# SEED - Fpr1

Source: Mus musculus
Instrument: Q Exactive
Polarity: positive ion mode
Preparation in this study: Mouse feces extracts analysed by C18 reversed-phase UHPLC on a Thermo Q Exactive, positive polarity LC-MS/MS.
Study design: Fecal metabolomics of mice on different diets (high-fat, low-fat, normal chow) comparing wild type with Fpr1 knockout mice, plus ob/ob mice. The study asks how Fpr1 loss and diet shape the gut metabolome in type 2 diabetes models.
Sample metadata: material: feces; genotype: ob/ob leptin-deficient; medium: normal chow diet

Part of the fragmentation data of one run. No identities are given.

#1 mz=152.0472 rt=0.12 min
top, above 50% of base peak:
152.0472
high, 20-50%:
59.0734
mid, 5-20%:
111.9683; 58.0655; 128.0192; 129.9789; 100.0243; 70.9421; 105.0032; 84.9598
low, below 5%:
118.0346; 88.9524; 129.0209; 88.0042; 102.9482; 146.0298; 130.0171; 92.9002; 97.0082; 89.0019; 92.9496; 113.9637; 111.0444; 102.0226; 89.0073; 122.0189; 89.0596; 131.9747

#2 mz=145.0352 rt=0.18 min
top, above 50% of base peak:
84.9598; 122.0192
high, 20-50%:
102.9703
mid, 5-20%:
121.9662; 120.9809
low, below 5%:
97.0076; 56.9652; 85.9631; 62.9294; 86.9557; 103.9558; 104.0086

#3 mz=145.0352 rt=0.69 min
top, above 50% of base peak:
84.9598; 122.0192; 86.0965
mid, 5-20%:
102.9702; 121.9661; 120.9808; 97.0076
low, below 5%:
56.9653; 69.0702; 72.0810; 85.9632; 100.1121; 81.0144; 62.9296; 103.9554; 85.0283; 104.0085; 99.0441; 86.9557; 90.0194; 145.0348; 112.1120; 123.0228

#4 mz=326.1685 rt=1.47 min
top, above 50% of base peak:
247.1189; 326.1684
mid, 5-20%:
134.0476; 308.0267; 261.0312; 233.0362; 149.0710; 70.0654; 246.0446; 111.0439
low, below 5%:
260.0225; 84.0805; 307.9893; 279.9936; 197.1281; 175.0735; 295.0198; 232.0289; 308.1579; 262.0363; 132.0656; 282.1425; 72.0810; 130.0867; 215.0916; 309.0262; 216.1029; 213.1241

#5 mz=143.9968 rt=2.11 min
top, above 50% of base peak:
84.9598
high, 20-50%:
79.0180; 122.0192; 102.9702; 88.0232
mid, 5-20%:
120.0236; 120.9808; 70.0129; 121.9661; 56.9653
low, below 5%:
97.0076; 62.9294; 143.9965; 138.9917

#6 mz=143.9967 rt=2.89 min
top, above 50% of base peak:
79.0181; 84.9598
high, 20-50%:
88.0232; 122.0193
mid, 5-20%:
70.0129; 102.9703; 121.9662; 56.9652; 120.0237
low, below 5%:
120.9808; 97.0077; 97.0285; 62.9295; 81.0144; 80.0162

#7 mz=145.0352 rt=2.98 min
top, above 50% of base peak:
122.0193
high, 20-50%:
84.9598; 121.9662; 118.0652
mid, 5-20%:
102.9703; 81.0145; 97.0077; 62.9294
low, below 5%:
120.9809; 90.0196; 103.9556; 104.0085; 56.9652; 78.9973; 123.0226; 85.9633; 86.0964; 145.0359

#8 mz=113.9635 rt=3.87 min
top, above 50% of base peak:
71.0293
high, 20-50%:
72.9373; 80.0345
mid, 5-20%:
90.9477; 96.0807; 113.9635
low, below 5%:
91.0011; 62.0242; 100.0243; 108.9580; 60.9581; 70.0653; 71.9404; 81.0144; 90.0194; 60.0449; 90.0007

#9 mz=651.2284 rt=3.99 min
top, above 50% of base peak:
536.2351
mid, 5-20%:
537.2379; 86.0963; 518.2235
low, below 5%:
72.0811; 70.0654; 541.3917; 602.1406; 125.8973; 580.4810; 364.9686; 151.0000; 283.2158; 430.0141; 51.9053; 60.9394

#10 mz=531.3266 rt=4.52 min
top, above 50% of base peak:
173.1325; 159.1178; 191.1421; 107.0854; 121.1011; 119.0856; 199.1472; 140.0690; 93.0698; 184.0729; 145.1018; 301.1767; 110.0705; 109.1013; 175.1480; 304.7657; 168.8775; 105.0707; 115.0757; 73.0363; 95.0854
high, 20-50%:
72.8974

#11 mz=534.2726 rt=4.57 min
top, above 50% of base peak:
447.2418; 465.2533; 511.2579
high, 20-50%:
429.2310; 411.2212
mid, 5-20%:
493.2484; 448.2455; 512.2621; 483.2624; 466.2565
low, below 5%:
95.0857; 140.0683; 109.1013; 161.1325; 393.2103; 84.9598; 187.1486; 173.1324; 119.0856; 159.1164; 175.1482; 107.0858; 437.6951; 402.0288; 201.1632; 121.1008; 135.1164; 244.8862

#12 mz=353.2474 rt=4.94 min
top, above 50% of base peak:
335.2361
high, 20-50%:
159.1167; 119.0850; 121.1008; 95.0855; 145.1011; 147.1169; 253.1943; 107.0858; 157.1012; 109.1013; 81.0703; 254.2024; 261.2201
mid, 5-20%:
105.0696; 135.0817; 171.1172; 240.1424; 211.1485; 343.3529; 165.1262; 133.1006; 52.9956; 50.9951

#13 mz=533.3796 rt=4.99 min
top, above 50% of base peak:
533.3745
mid, 5-20%:
184.0736; 62.9822; 133.1008; 121.1012; 202.9091; 215.0539; 135.1167; 87.1094; 83.9956

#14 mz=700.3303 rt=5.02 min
top, above 50% of base peak:
172.9426; 195.9589; 190.9537; 213.9695
high, 20-50%:
154.9318
mid, 5-20%:
577.2461; 559.2386; 56.9653; 189.8891; 479.2831; 140.0691; 313.2377; 215.7852; 121.1009; 649.9332; 364.1224; 147.8830
low, below 5%:
114.9387

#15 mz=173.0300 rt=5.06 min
top, above 50% of base peak:
150.0142; 122.0192
high, 20-50%:
87.0441; 132.0036
mid, 5-20%:
99.0032; 148.9767
low, below 5%:
149.9404; 130.0394; 131.9298; 130.9665; 72.0811; 173.0301; 100.1121; 90.9030; 104.0085; 88.0474; 145.0354

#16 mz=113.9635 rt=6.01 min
top, above 50% of base peak:
71.0294
mid, 5-20%:
80.0346; 72.9374; 91.0011; 90.9477
low, below 5%:
100.0243; 62.0243; 96.0809; 113.9637; 74.0604; 90.0008; 70.0655; 95.0603; 72.0810

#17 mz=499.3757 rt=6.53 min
top, above 50% of base peak:
499.3823
mid, 5-20%:
90.9766; 105.0703; 89.0598; 80.9483; 478.6503; 187.1493; 131.0706; 445.1760; 158.9658
low, below 5%:
61.9795; 181.0167

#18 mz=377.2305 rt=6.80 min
top, above 50% of base peak:
377.2267
high, 20-50%:
353.2019
mid, 5-20%:
80.9479; 335.1894; 90.9763; 308.7401; 90.1134; 346.9042; 315.1945; 76.8899; 61.9079; 54.0091

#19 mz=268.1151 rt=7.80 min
top, above 50% of base peak:
90.9767; 186.1126; 172.0970
high, 20-50%:
101.0597; 87.0441; 80.9481
mid, 5-20%:
158.9643; 268.1153; 98.9843; 228.2323; 172.9777
low, below 5%:
73.0288; 80.0218; 112.8580; 206.8963; 226.9236; 69.0699; 55.0181

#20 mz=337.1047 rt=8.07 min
top, above 50% of base peak:
184.8889; 337.1060
high, 20-50%:
80.9481; 90.9768
mid, 5-20%:
82.9450; 200.8627; 140.0672; 269.8667; 68.0958; 95.0858; 309.3423; 178.7916

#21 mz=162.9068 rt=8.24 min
top, above 50% of base peak:
105.0334
mid, 5-20%:
121.9569; 95.0850

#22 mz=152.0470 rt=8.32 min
top, above 50% of base peak:
88.0043; 97.0095
high, 20-50%:
111.0202; 89.0019; 115.9640
mid, 5-20%:
100.0143; 98.0073; 133.9746; 138.9801; 87.0041; 152.0470; 78.9990
low, below 5%:
117.9594; 112.0181; 116.9724; 135.9704; 113.9637; 109.0199; 106.0149; 131.9744; 59.0734; 140.9756; 69.9938; 58.0655; 120.0255; 79.9970; 73.0286

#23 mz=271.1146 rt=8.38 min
top, above 50% of base peak:
271.1147; 184.8888
mid, 5-20%:
185.8892; 90.9766; 141.9229; 73.9480

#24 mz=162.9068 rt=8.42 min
top, above 50% of base peak:
105.0335
high, 20-50%:
116.0704; 162.9069

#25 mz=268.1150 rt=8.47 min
top, above 50% of base peak:
90.9766; 186.1124; 172.0968; 101.0597; 87.0441
high, 20-50%:
158.9639; 268.1145
mid, 5-20%:
98.9840; 200.8626; 172.9772
low, below 5%:
132.9871; 131.9510; 73.0286; 208.0940; 126.9729; 135.0346

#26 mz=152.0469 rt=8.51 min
top, above 50% of base peak:
88.0043; 97.0095
high, 20-50%:
111.0202; 115.9640
mid, 5-20%:
89.0020; 100.0141; 98.0072; 138.9801; 133.9746; 152.0470; 87.0041
low, below 5%:
117.9594; 112.0177; 78.9989; 116.9721; 73.0285; 106.0147; 113.9638; 109.0191; 135.9702; 59.0734; 110.0713; 58.0656; 140.9753

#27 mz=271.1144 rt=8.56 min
top, above 50% of base peak:
271.1151
high, 20-50%:
184.8889
mid, 5-20%:
135.0029; 185.8892; 154.0214
low, below 5%:
230.1396; 251.2976; 80.9033; 123.1167; 91.0235

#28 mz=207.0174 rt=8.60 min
top, above 50% of base peak:
115.9641; 165.1136
high, 20-50%:
80.9480; 84.9597; 133.9747; 148.0872
mid, 5-20%:
124.0870; 166.0973; 184.0021; 83.0606; 143.9971; 165.9917
low, below 5%:
125.9861; 116.9721; 73.0652; 150.0669; 120.1542; 66.0401

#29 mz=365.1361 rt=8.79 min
top, above 50% of base peak:
184.8890
high, 20-50%:
365.1349
mid, 5-20%:
90.9766; 82.9451; 129.9874; 317.2425
low, below 5%:
66.0999; 80.9479; 71.0272

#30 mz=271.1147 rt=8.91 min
top, above 50% of base peak:
271.1145; 184.8890
mid, 5-20%:
135.0026; 124.0871; 162.9980; 225.1104
low, below 5%:
57.0703; 182.1794; 185.8898; 214.8499; 164.1456; 147.9051; 175.0093

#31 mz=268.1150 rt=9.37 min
top, above 50% of base peak:
90.9766
high, 20-50%:
186.1124; 158.9640; 172.0966; 101.0597; 87.0441
mid, 5-20%:
268.1150
low, below 5%:
73.0286; 78.9739

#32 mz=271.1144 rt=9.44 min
top, above 50% of base peak:
271.1154
high, 20-50%:
135.0027; 184.8895
mid, 5-20%:
162.9976
low, below 5%:
118.0875; 234.1772; 90.9764; 87.0549
